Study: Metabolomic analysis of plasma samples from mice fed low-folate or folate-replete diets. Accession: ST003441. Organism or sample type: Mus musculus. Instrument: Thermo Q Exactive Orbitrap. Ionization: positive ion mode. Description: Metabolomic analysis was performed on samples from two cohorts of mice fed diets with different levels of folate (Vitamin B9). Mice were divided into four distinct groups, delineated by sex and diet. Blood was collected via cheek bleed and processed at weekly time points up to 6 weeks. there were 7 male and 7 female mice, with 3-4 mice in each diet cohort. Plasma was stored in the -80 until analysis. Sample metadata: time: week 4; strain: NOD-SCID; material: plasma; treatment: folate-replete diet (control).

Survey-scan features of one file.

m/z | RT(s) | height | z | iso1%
968.472 | 537 | 7.1e5 | - | -
156.129 | 537 | 6.7e5 | - | -
853.244 | 537 | 6.5e5 | - | -
258.128 | 537 | 6.2e5 | - | -
71.073 | 537 | 2.0e5 | - | -
259.107 | 539 | 8.3e5 | - | -
87.079 | 539 | 6.5e5 | - | -
258.221 | 539 | 6.5e5 | - | -
72.055 | 539 | 6.5e5 | - | -
281.095 | 539 | 6.4e5 | - | -
468.141 | 539 | 5.3e5 | - | -
136.048 | 539 | 3.3e5 | - | -
158.084 | 539 | 2.8e5 | - | -
853.494 | 540 | 9.4e5 | - | -
873.629 | 540 | 8.7e5 | - | -
968.251 | 540 | 6.5e5 | - | -
989.144 | 540 | 4.0e5 | - | -
230.575 | 540 | 2.5e5 | - | -
123.055 | 540 | 2.0e5 | - | -
158.081 | 541 | 8.5e5 | - | -
132.087 | 541 | 5.5e5 | - | -
873.228 | 541 | 4.4e5 | - | -
93.045 | 541 | 4.3e5 | - | -
117.082 | 541 | 4.0e5 | - | -
111.055 | 541 | 3.8e5 | - | -
132.105 | 541 | 3.3e5 | - | -
114.055 | 541 | 3.2e5 | - | -
84.396 | 541 | 2.4e5 | - | -
329.005 | 541 | 2.4e5 | - | -
112.087 | 542 | 1.0e6 | - | -
86.060 | 542 | 8.3e5 | - | -
968.695 | 542 | 5.8e5 | - | -
156.085 | 542 | 5.7e5 | - | -
988.812 | 542 | 5.6e5 | - | -
156.127 | 542 | 5.0e5 | - | -
873.528 | 543 | 9.1e5 | - | -
327.140 | 543 | 7.1e5 | - | -
117.076 | 543 | 6.7e5 | - | -
385.003 | 543 | 5.0e5 | - | -
212.176 | 543 | 3.0e5 | - | -
970.476 | 544 | 8.0e5 | - | -
165.081 | 544 | 4.7e5 | - | -
84.284 | 544 | 3.9e5 | - | -
873.827 | 544 | 3.4e5 | - | -
918.395 | 544 | 3.0e5 | - | -
156.066 | 544 | 2.3e5 | - | -
759.211 | 546 | 7.8e5 | - | -
252.078 | 546 | 4.2e5 | - | -
406.079 | 547 | 8.2e5 | - | -
186.106 | 547 | 5.3e5 | - | -
813.617 | 547 | 5.2e5 | - | -
457.171 | 547 | 4.3e5 | - | -
374.092 | 547 | 4.0e5 | - | -
487.089 | 547 | 3.6e5 | - | -
165.082 | 547 | 3.5e5 | - | -
184.046 | 547 | 3.4e5 | - | -
212.082 | 547 | 2.9e5 | - | -
284.171 | 547 | 2.7e5 | - | -
189.113 | 547 | 2.6e5 | - | -
335.095 | 547 | 1.9e5 | - | -
212.105 | 548 | 5.7e5 | - | -
435.057 | 548 | 4.1e5 | - | -
494.079 | 548 | 4.1e5 | - | -
290.075 | 548 | 3.6e5 | - | -
215.094 | 548 | 3.5e5 | - | -
182.081 | 548 | 2.8e5 | - | -
188.071 | 548 | 2.4e5 | - | -
601.193 | 548 | 2.3e5 | - | -
571.165 | 548 | 2.3e5 | - | -
616.175 | 548 | 2.3e5 | - | -
495.075 | 549 | 8.9e5 | - | -
419.080 | 549 | 7.3e5 | - | -
219.027 | 549 | 7.2e5 | - | -
323.000 | 549 | 6.2e5 | - | -
704.576 | 549 | 5.0e5 | - | -
221.063 | 549 | 4.3e5 | - | -
970.700 | 549 | 3.8e5 | - | -
249.144 | 549 | 3.5e5 | - | -
247.129 | 549 | 3.1e5 | - | -
675.139 | 549 | 2.6e5 | - | -
469.079 | 550 | 9.2e5 | - | -
383.115 | 550 | 8.7e5 | - | -
970.587 | 550 | 6.3e5 | - | -
323.094 | 550 | 5.4e5 | - | -
143.019 | 550 | 4.4e5 | - | -
145.050 | 550 | 3.8e5 | - | -
811.666 | 550 | 3.1e5 | - | -
772.582 | 550 | 3.0e5 | - | -
468.082 | 550 | 2.7e5 | - | -
276.074 | 550 | 2.6e5 | - | -
301.074 | 551 | 9.0e5 | - | -
968.361 | 551 | 5.3e5 | - | -
910.196 | 551 | 4.9e5 | - | -
970.366 | 551 | 4.7e5 | - | -
85.028 | 551 | 4.6e5 | - | -
893.146 | 551 | 4.1e5 | - | -
853.245 | 551 | 3.8e5 | - | -
918.195 | 551 | 3.4e5 | - | -
579.151 | 551 | 3.3e5 | - | -
302.134 | 551 | 3.0e5 | - | -
87.399 | 551 | 2.9e5 | - | -
482.134 | 551 | 2.2e5 | - | -
163.060 | 551 | 2.2e5 | - | -
130.043 | 552 | 8.9e5 | - | -
212.087 | 552 | 7.4e5 | - | -
84.284 | 552 | 4.9e5 | - | -
813.682 | 552 | 4.0e5 | - | -
853.369 | 554 | 9.2e5 | - | -
147.070 | 554 | 8.5e5 | - | -
144.066 | 554 | 6.2e5 | - | -
781.713 | 554 | 5.7e5 | - | -
743.642 | 554 | 4.4e5 | - | -
279.159 | 554 | 3.1e5 | - | -
155.107 | 554 | 3.0e5 | - | -
782.831 | 554 | 3.0e5 | - | -
357.107 | 555 | 1.0e6 | - | -
803.408 | 555 | 7.5e5 | - | -
968.807 | 555 | 6.1e5 | - | -
853.182 | 555 | 4.2e5 | - | -
515.189 | 555 | 3.4e5 | - | -
975.279 | 555 | 2.9e5 | - | -
369.351 | 555 | 2.8e5 | - | -
380.048 | 555 | 2.3e5 | - | -
780.550 | 556 | 7.9e5 | - | -
968.472 | 556 | 7.1e5 | - | -
161.092 | 556 | 6.1e5 | - | -
337.097 | 556 | 4.8e5 | - | -
154.100 | 556 | 4.4e5 | - | -
860.870 | 556 | 3.7e5 | - | -
160.108 | 556 | 3.6e5 | - | -
349.109 | 556 | 3.5e5 | - | -
356.111 | 556 | 3.1e5 | - | -
130.159 | 556 | 2.4e5 | - | -
117.091 | 557 | 7.8e5 | - | -
315.115 | 557 | 7.7e5 | - | -
315.127 | 557 | 5.0e5 | - | -
873.136 | 557 | 4.9e5 | 2 | 122
893.003 | 557 | 4.1e5 | - | -
910.396 | 557 | 4.0e5 | - | -
440.206 | 557 | 2.9e5 | - | -
803.586 | 558 | 5.3e5 | - | -
861.120 | 558 | 4.4e5 | - | -
873.328 | 558 | 4.0e5 | - | -
833.586 | 558 | 2.9e5 | - | -
433.331 | 558 | 2.9e5 | - | -
327.008 | 558 | 2.3e5 | - | -
345.077 | 558 | 2.1e5 | - | -
126.103 | 559 | 9.3e5 | - | -
873.426 | 559 | 8.9e5 | - | -
110.027 | 559 | 5.0e5 | - | -
893.433 | 559 | 3.1e5 | - | -
311.123 | 561 | 9.9e5 | - | -
177.123 | 561 | 8.5e5 | - | -
316.055 | 561 | 3.6e5 | - | -
85.052 | 561 | 2.8e5 | - | -
112.039 | 561 | 2.7e5 | - | -
133.060 | 562 | 7.8e5 | - | -
873.525 | 562 | 4.9e5 | - | -
225.054 | 562 | 4.4e5 | - | -
910.462 | 562 | 4.3e5 | - | -
173.092 | 563 | 8.3e5 | - | -
803.231 | 563 | 6.8e5 | - | -
872.625 | 563 | 6.5e5 | - | -
293.145 | 563 | 6.5e5 | - | -
147.084 | 563 | 5.8e5 | - | -
294.060 | 563 | 4.1e5 | - | -
130.067 | 563 | 3.5e5 | - | -
872.990 | 563 | 3.0e5 | - | -
522.120 | 564 | 5.5e5 | - | -
918.331 | 564 | 3.6e5 | - | -
147.065 | 564 | 2.8e5 | - | -
149.083 | 564 | 2.5e5 | - | -
294.073 | 564 | 2.5e5 | - | -
207.124 | 564 | 1.8e5 | - | -
84.396 | 564 | 1.7e5 | - | -
795.056 | 565 | 3.8e5 | - | -
105.954 | 565 | 2.6e5 | - | -
128.026 | 565 | 2.2e5 | - | -
853.433 | 566 | 5.9e5 | - | -
968.361 | 566 | 4.9e5 | - | -
773.075 | 569 | 9.9e5 | - | -
398.033 | 569 | 8.3e5 | - | -
212.106 | 569 | 5.4e5 | - | -
167.048 | 569 | 4.7e5 | - | -
108.011 | 569 | 4.6e5 | - | -
775.071 | 569 | 3.5e5 | - | -
501.065 | 569 | 3.5e5 | - | -
127.021 | 569 | 3.2e5 | - | -
626.080 | 569 | 2.6e5 | - | -
140.118 | 569 | 2.6e5 | - | -
873.729 | 569 | 2.3e5 | - | -
910.129 | 569 | 2.1e5 | - | -
212.081 | 569 | 2.1e5 | - | -
508.105 | 569 | 2.1e5 | - | -
109.076 | 569 | 1.7e5 | - | -
313.176 | 569 | 1.6e5 | - | -
251.036 | 570 | 9.3e5 | - | -
523.048 | 570 | 8.5e5 | - | -
338.155 | 570 | 5.2e5 | - | -
116.034 | 570 | 3.9e5 | - | -
84.285 | 570 | 3.4e5 | - | -
273.018 | 570 | 3.3e5 | - | -
758.997 | 570 | 2.7e5 | - | -
142.098 | 570 | 1.8e5 | - | -
81.045 | 570 | 1.3e5 | - | -
360.149 | 570 | 1.3e5 | - | -
87.055 | 571 | 8.0e5 | - | -
968.807 | 571 | 4.0e5 | - | -
376.051 | 571 | 2.2e5 | - | -
525.044 | 571 | 1.9e5 | - | -
156.072 | 571 | 1.7e5 | - | -
365.105 | 572 | 6.0e5 | - | -
212.087 | 572 | 5.5e5 | - | -
219.134 | 572 | 5.2e5 | - | -
873.131 | 572 | 3.9e5 | - | -
420.015 | 572 | 3.6e5 | - | -
910.260 | 572 | 2.9e5 | - | -
873.227 | 572 | 2.8e5 | - | -
360.138 | 572 | 2.3e5 | - | -
484.106 | 572 | 2.2e5 | - | -
248.170 | 572 | 2.2e5 | - | -
398.020 | 572 | 2.0e5 | - | -
139.050 | 572 | 1.9e5 | - | -
178.123 | 572 | 1.5e5 | - | -
169.986 | 573 | 8.8e5 | - | -
316.982 | 573 | 1.9e5 | - | -
238.092 | 573 | 1.4e5 | - | -
295.095 | 575 | 4.8e5 | - | -
228.196 | 575 | 3.7e5 | - | -
268.103 | 575 | 3.5e5 | - | -
803.762 | 575 | 2.9e5 | - | -
307.026 | 575 | 2.4e5 | - | -
385.003 | 575 | 2.3e5 | - | -
616.176 | 575 | 1.7e5 | - | -
185.960 | 575 | 1.5e5 | - | -
295.113 | 575 | 1.3e5 | - | -
84.508 | 575 | 1.1e5 | - | -
100.076 | 576 | 3.1e5 | - | -
288.119 | 576 | 1.6e5 | - | -
101.060 | 577 | 5.7e5 | - | -
226.116 | 577 | 4.2e5 | - | -
918.528 | 577 | 3.2e5 | - | -
803.705 | 577 | 1.7e5 | - | -
260.074 | 578 | 2.4e5 | - | -
213.123 | 578 | 2.1e5 | - | -
317.095 | 578 | 1.8e5 | - | -
217.999 | 578 | 1.6e5 | - | -
803.467 | 579 | 3.5e5 | - | -
910.329 | 579 | 2.7e5 | - | -
191.040 | 579 | 1.6e5 | - | -
203.114 | 579 | 1.6e5 | - | -
269.115 | 579 | 1.3e5 | - | -
190.071 | 580 | 3.9e5 | - | -
853.245 | 580 | 3.0e5 | - | -
810.468 | 580 | 2.8e5 | - | -
168.044 | 580 | 2.5e5 | - | -
406.711 | 580 | 2.1e5 | - | -
212.054 | 580 | 1.7e5 | - | -
156.066 | 580 | 1.5e5 | - | -
242.125 | 582 | 3.1e5 | - | -
810.408 | 582 | 2.9e5 | - | -
975.206 | 582 | 2.5e5 | - | -
202.071 | 582 | 2.5e5 | - | -
744.536 | 582 | 2.4e5 | - | -
860.931 | 582 | 2.4e5 | - | -
261.156 | 582 | 1.4e5 | - | -
241.079 | 583 | 6.1e5 | - | -
803.525 | 583 | 4.5e5 | - | -
872.990 | 583 | 2.6e5 | - | -
405.199 | 583 | 2.0e5 | - | -
683.269 | 583 | 1.8e5 | - | -
164.067 | 583 | 1.7e5 | - | -
245.161 | 585 | 1.0e6 | - | -
203.223 | 585 | 3.4e5 | - | -
193.095 | 585 | 1.7e5 | - | -
156.083 | 585 | 1.6e5 | - | -
241.155 | 585 | 1.5e5 | - | -
445.164 | 586 | 3.2e5 | - | -
758.831 | 586 | 2.9e5 | - | -
793.471 | 586 | 2.3e5 | - | -
456.248 | 586 | 2.1e5 | - | -
751.345 | 586 | 1.8e5 | - | -
746.682 | 586 | 1.7e5 | - | -
329.149 | 588 | 8.9e5 | - | -
399.144 | 588 | 8.6e5 | - | -
150.014 | 588 | 4.9e5 | - | -
853.369 | 588 | 3.1e5 | - | -
310.056 | 588 | 2.7e5 | - | -
744.725 | 588 | 2.2e5 | - | -
873.278 | 588 | 2.1e5 | - | -
175.108 | 588 | 2.1e5 | - | -
173.154 | 588 | 1.8e5 | - | -
101.035 | 588 | 1.6e5 | - | -
804.551 | 588 | 1.6e5 | - | -
288.075 | 589 | 7.8e5 | - | -
150.076 | 589 | 3.8e5 | - | -
79.043 | 589 | 3.5e5 | - | -
860.808 | 589 | 3.1e5 | - | -
423.183 | 589 | 2.8e5 | - | -
212.178 | 589 | 2.5e5 | - | -
168.138 | 589 | 2.4e5 | - | -
92.046 | 589 | 2.4e5 | - | -
238.045 | 589 | 2.4e5 | - | -
861.120 | 589 | 2.4e5 | - | -
170.129 | 589 | 1.7e5 | - | -
212.085 | 590 | 6.8e5 | - | -
758.774 | 590 | 5.5e5 | - | -
216.063 | 590 | 5.4e5 | - | -
853.245 | 590 | 2.2e5 | - | -
833.586 | 590 | 2.0e5 | - | -
212.087 | 591 | 5.6e5 | - | -
159.069 | 591 | 5.3e5 | - | -
279.159 | 591 | 2.7e5 | - | -
212.081 | 591 | 2.3e5 | - | -
756.551 | 591 | 2.0e5 | - | -
109.101 | 591 | 1.8e5 | - | -
859.246 | 591 | 1.5e5 | - | -
159.067 | 592 | 2.8e5 | - | -
803.230 | 593 | 4.6e5 | - | -
758.886 | 593 | 3.5e5 | - | -
215.062 | 593 | 3.1e5 | - | -
155.107 | 593 | 3.0e5 | - | -
153.071 | 593 | 3.0e5 | - | -
746.860 | 593 | 2.9e5 | - | -
176.093 | 593 | 2.8e5 | - | -
198.038 | 593 | 2.6e5 | - | -
262.051 | 593 | 2.3e5 | - | -
198.094 | 593 | 2.2e5 | - | -
683.357 | 593 | 1.9e5 | - | -
89.055 | 595 | 5.5e5 | - | -
910.394 | 595 | 4.8e5 | - | -
199.082 | 595 | 3.6e5 | - | -
153.064 | 595 | 2.9e5 | - | -
123.964 | 595 | 2.9e5 | - | -
781.553 | 595 | 2.7e5 | - | -
968.474 | 595 | 2.6e5 | - | -
198.076 | 595 | 2.4e5 | - | -
918.261 | 595 | 2.4e5 | - | -
123.055 | 595 | 2.1e5 | - | -
131.107 | 595 | 1.8e5 | - | -
918.396 | 595 | 1.5e5 | - | -
133.097 | 596 | 1.0e6 | - | -
409.172 | 596 | 6.5e5 | - | -
158.093 | 596 | 5.7e5 | - | -
373.168 | 596 | 5.0e5 | - | -
142.050 | 596 | 4.6e5 | - | -
803.526 | 596 | 4.0e5 | - | -
853.746 | 596 | 3.5e5 | - | -
803.584 | 596 | 3.1e5 | - | -
254.080 | 596 | 2.1e5 | - | -
400.244 | 596 | 2.1e5 | - | -
212.109 | 596 | 2.1e5 | - | -
130.098 | 597 | 9.3e5 | - | -
853.558 | 597 | 9.0e5 | - | -
803.468 | 597 | 6.6e5 | - | -
853.496 | 597 | 5.9e5 | - | -
107.065 | 597 | 4.5e5 | - | -
181.058 | 597 | 3.9e5 | - | -
910.262 | 597 | 3.8e5 | - | -
750.249 | 597 | 3.7e5 | - | -
853.369 | 597 | 3.5e5 | - | -
395.162 | 597 | 2.7e5 | - | -
236.041 | 597 | 2.5e5 | - | -
803.408 | 598 | 5.5e5 | - | -
860.871 | 598 | 3.8e5 | - | -
395.150 | 598 | 3.2e5 | - | -
810.231 | 598 | 3.1e5 | - | -
186.124 | 598 | 2.5e5 | - | -
332.193 | 599 | 3.2e5 | - | -
216.057 | 599 | 2.9e5 | - | -
861.056 | 599 | 2.7e5 | - | -
239.099 | 599 | 2.4e5 | - | -
86.060 | 599 | 2.4e5 | - | -
159.087 | 599 | 1.9e5 | - | -
246.145 | 600 | 5.0e5 | - | -
168.069 | 600 | 4.2e5 | - | -
365.207 | 600 | 2.1e5 | - | -
910.128 | 600 | 1.8e5 | - | -
313.176 | 600 | 1.8e5 | - | -
285.119 | 602 | 6.4e5 | - | -
212.106 | 602 | 4.4e5 | - | -
970.475 | 602 | 3.3e5 | - | -
853.682 | 603 | 5.3e5 | - | -
975.352 | 603 | 3.2e5 | - | -
968.696 | 603 | 3.0e5 | - | -
212.178 | 603 | 2.2e5 | - | -
142.086 | 603 | 1.4e5 | - | -
212.897 | 603 | 1.2e5 | - | -
103.955 | 604 | 5.0e5 | - | -
357.122 | 604 | 3.2e5 | - | -
98.060 | 604 | 2.9e5 | - | -
290.269 | 604 | 1.7e5 | - | -
758.996 | 605 | 3.7e5 | - | -
74.096 | 605 | 3.6e5 | - | -
853.306 | 605 | 3.2e5 | - | -
121.045 | 605 | 2.2e5 | - | -
109.101 | 605 | 1.7e5 | - | -
157.074 | 605 | 1.4e5 | - | -
853.621 | 606 | 5.2e5 | - | -
184.058 | 606 | 4.5e5 | - | -
